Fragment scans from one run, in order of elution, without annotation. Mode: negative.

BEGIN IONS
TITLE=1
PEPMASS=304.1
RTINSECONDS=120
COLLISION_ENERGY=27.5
222.1 20
223.1 5
224.1 100
225.0 11
END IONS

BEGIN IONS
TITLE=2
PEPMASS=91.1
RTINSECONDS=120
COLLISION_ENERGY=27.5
58.9 6
71.0 6
89.0 5
91.0 100
END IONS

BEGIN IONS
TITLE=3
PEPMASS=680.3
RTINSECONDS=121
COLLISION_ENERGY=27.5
194.0 14
202.0 3
221.1 9
245.0 3
281.0 8
287.2 11
305.2 7
341.1 6
380.1 4
383.1 29
407.1 15
438.4 3
446.3 3
477.1 4
484.0 8
485.1 100
486.2 22
500.3 4
559.5 3
581.3 5
627.4 3
630.0 3
635.1 3
648.9 4
661.2 7
662.1 12
663.1 7
672.4 3
END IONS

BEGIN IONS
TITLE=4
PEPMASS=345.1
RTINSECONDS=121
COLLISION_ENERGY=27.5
263.1 18
265.1 100
266.2 12
END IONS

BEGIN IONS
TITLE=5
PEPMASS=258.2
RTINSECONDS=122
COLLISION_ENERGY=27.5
145.1 96
146.1 5
214.2 100
215.1 16
216.1 2
END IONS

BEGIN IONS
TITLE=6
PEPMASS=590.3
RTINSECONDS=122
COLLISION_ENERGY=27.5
258.1 5
331.1 10
572.3 100
END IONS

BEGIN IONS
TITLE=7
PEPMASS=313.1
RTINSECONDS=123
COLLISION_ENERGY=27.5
231.1 2
233.1 100
234.1 13
268.1 10
END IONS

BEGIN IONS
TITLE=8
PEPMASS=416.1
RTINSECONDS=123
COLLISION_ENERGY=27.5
192.0 2
206.0 7
223.0 16
292.1 100
336.0 57
354.0 7
355.1 4
372.0 14
381.0 8
398.0 20
399.0 43
END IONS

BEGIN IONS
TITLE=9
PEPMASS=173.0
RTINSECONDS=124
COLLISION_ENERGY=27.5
79.9 4
92.9 25
93.9 1
109.0 2
128.8 1
131.1 1
146.0 10
154.0 3
155.0 1
172.9 100
END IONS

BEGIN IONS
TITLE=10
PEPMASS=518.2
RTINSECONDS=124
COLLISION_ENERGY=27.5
194.1 100
195.1 2
END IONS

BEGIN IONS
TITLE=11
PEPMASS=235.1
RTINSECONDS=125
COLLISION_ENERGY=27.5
74.0 8
160.0 100
161.0 5
191.0 59
192.1 3
END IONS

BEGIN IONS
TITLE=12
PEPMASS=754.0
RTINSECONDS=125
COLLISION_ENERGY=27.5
235.1 2
518.2 100
END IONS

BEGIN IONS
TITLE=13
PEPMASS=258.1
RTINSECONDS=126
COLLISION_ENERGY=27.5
80.9 7
131.0 6
145.0 5
178.0 100
179.1 9
182.0 2
213.1 3
214.2 6
215.1 2
239.1 2
END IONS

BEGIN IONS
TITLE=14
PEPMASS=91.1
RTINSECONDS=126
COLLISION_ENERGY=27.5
59.0 6
71.0 12
89.1 5
90.9 100
END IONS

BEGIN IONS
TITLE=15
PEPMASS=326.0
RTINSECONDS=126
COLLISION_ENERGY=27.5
101.0 2
161.0 2
164.0 17
236.0 100
248.1 2
266.0 6
278.0 50
308.0 4
END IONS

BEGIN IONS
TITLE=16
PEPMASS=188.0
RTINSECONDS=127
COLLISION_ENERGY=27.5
144.0 100
END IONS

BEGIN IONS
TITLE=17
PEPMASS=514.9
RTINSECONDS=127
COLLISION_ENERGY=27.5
164.1 6
188.0 100
236.0 12
278.1 5
326.0 75
END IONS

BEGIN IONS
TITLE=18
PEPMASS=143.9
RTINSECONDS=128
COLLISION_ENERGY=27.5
144.0 100
END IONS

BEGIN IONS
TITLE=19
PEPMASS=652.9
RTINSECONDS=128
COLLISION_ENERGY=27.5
236.0 22
260.1 3
278.0 8
324.2 3
326.2 100
END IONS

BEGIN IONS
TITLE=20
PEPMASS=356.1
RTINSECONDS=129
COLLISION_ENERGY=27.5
194.0 100
END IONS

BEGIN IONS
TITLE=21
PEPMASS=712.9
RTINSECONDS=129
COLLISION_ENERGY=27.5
356.1 100
END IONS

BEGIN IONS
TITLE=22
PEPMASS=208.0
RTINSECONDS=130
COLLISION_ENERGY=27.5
119.1 5
120.0 19
121.0 9
145.1 4
146.0 8
164.0 100
189.0 3
190.0 8
END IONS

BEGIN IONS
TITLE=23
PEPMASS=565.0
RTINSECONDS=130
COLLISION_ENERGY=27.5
194.1 6
356.1 100
END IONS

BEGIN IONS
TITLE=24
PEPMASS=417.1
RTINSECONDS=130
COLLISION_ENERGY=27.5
207.1 5
208.2 100
END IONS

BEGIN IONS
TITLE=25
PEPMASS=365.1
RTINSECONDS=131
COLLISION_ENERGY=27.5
203.2 20
245.1 3
275.1 100
287.2 3
305.1 10
317.1 32
347.1 5
END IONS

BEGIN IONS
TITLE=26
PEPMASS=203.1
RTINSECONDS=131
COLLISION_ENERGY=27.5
116.0 28
142.0 12
158.0 19
159.0 100
160.1 4
173.0 3
186.0 30
END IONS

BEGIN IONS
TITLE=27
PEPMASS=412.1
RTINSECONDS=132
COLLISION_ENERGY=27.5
203.1 100
204.1 2
207.1 21
208.1 73
END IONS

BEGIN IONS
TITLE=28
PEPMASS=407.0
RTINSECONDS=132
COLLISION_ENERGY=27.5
203.2 100
END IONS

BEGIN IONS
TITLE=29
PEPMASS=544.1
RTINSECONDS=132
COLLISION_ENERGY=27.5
203.0 100
END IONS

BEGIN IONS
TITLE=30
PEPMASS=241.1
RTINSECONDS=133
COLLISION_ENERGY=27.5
197.0 100
198.0 3
END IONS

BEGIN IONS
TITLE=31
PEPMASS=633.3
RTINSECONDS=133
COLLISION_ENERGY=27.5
429.2 100
430.2 33
END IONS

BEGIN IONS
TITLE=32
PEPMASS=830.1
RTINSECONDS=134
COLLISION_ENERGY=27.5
333.2 2
554.5 5
654.0 3
706.3 2
781.2 3
786.3 2
790.2 20
791.0 3
799.1 53
800.0 16
803.1 6
806.2 4
808.1 10
809.0 3
811.9 95
812.6 100
820.9 16
821.8 4
END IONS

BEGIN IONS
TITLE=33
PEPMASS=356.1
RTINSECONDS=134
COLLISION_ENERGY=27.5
194.0 100
END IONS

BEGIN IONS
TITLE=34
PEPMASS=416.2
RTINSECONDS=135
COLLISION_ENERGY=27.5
223.1 3
372.4 2
373.3 5
397.9 5
399.1 100
400.2 7
END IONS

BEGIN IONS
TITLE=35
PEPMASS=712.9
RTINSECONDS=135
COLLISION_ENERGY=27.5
203.2 2
353.2 2
356.1 100
550.4 4
557.3 2
592.2 3
625.1 2
631.2 3
667.5 3
668.4 4
673.2 3
693.1 3
694.2 4
695.2 3
698.5 3
703.0 3
END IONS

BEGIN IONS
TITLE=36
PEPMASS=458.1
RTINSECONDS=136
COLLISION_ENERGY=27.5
355.1 3
397.0 5
414.1 100
415.2 3
440.2 3
441.2 3
END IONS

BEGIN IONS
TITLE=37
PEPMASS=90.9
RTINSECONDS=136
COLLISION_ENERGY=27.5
58.9 4
71.0 8
88.9 4
91.0 100
END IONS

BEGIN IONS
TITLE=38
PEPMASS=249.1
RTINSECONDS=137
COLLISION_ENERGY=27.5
113.0 3
131.0 100
174.0 5
END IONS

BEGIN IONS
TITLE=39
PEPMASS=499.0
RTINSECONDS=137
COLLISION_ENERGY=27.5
249.0 100
END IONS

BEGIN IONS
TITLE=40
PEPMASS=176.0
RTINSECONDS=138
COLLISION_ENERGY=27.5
132.1 1
148.1 6
149.1 1
156.9 1
175.9 100
END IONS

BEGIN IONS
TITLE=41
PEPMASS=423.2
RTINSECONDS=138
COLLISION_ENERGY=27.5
217.0 100
218.1 13
249.2 3
261.0 7
378.6 4
379.2 30
380.1 6
END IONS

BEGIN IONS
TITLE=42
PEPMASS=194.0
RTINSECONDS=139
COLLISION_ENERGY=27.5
122.9 100
124.0 2
134.9 22
194.0 89
END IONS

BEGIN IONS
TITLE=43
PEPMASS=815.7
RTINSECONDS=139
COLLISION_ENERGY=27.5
426.2 4
446.3 4
685.7 3
763.3 3
767.2 2
775.5 10
776.4 3
784.6 100
785.5 15
788.3 5
789.1 6
791.7 3
793.7 24
794.6 3
797.6 94
798.5 13
806.5 58
807.4 3
END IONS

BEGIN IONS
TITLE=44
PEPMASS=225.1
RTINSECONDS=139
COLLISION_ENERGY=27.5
81.0 15
82.9 100
84.0 4
125.0 6
130.0 4
143.1 29
179.9 2
181.0 6
207.1 52
208.1 6
END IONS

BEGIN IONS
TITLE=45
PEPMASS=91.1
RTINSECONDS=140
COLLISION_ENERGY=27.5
59.0 5
71.0 8
89.0 4
90.9 100
END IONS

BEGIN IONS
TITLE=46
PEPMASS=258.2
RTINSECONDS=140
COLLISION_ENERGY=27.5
178.2 4
198.9 100
200.0 5
END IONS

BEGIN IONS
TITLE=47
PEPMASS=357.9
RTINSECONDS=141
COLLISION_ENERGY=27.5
122.0 100
340.1 3
END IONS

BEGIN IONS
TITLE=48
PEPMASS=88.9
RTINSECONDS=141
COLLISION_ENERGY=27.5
87.9 4
88.9 100
END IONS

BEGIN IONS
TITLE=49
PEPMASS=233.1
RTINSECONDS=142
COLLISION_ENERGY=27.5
97.0 2
131.1 3
161.3 3
162.0 100
162.9 9
173.0 2
174.0 7
189.2 5
204.8 3
206.1 3
211.7 4
215.0 4
216.1 6
233.2 7
END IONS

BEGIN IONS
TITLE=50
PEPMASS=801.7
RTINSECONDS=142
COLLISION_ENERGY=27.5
443.3 8
541.2 12
542.2 3
616.8 3
663.5 6
679.7 2
711.2 3
722.2 3
740.1 4
783.7 64
784.4 23
785.0 6
792.6 100
793.5 15
END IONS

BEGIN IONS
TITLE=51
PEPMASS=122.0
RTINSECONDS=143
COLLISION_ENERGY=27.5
77.9 11
121.9 100
END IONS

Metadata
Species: Rattus norvegicus
Mass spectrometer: Thermo Q Exactive Orbitrap
This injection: material: brain tissue; method: negative mode, reversed phase C18-PFP; chromatography: Reversed phase; ACE Excel 2 C18-PFP (100 x 2.1mm, 2um)
Title: Cocaine administration and withdrawal
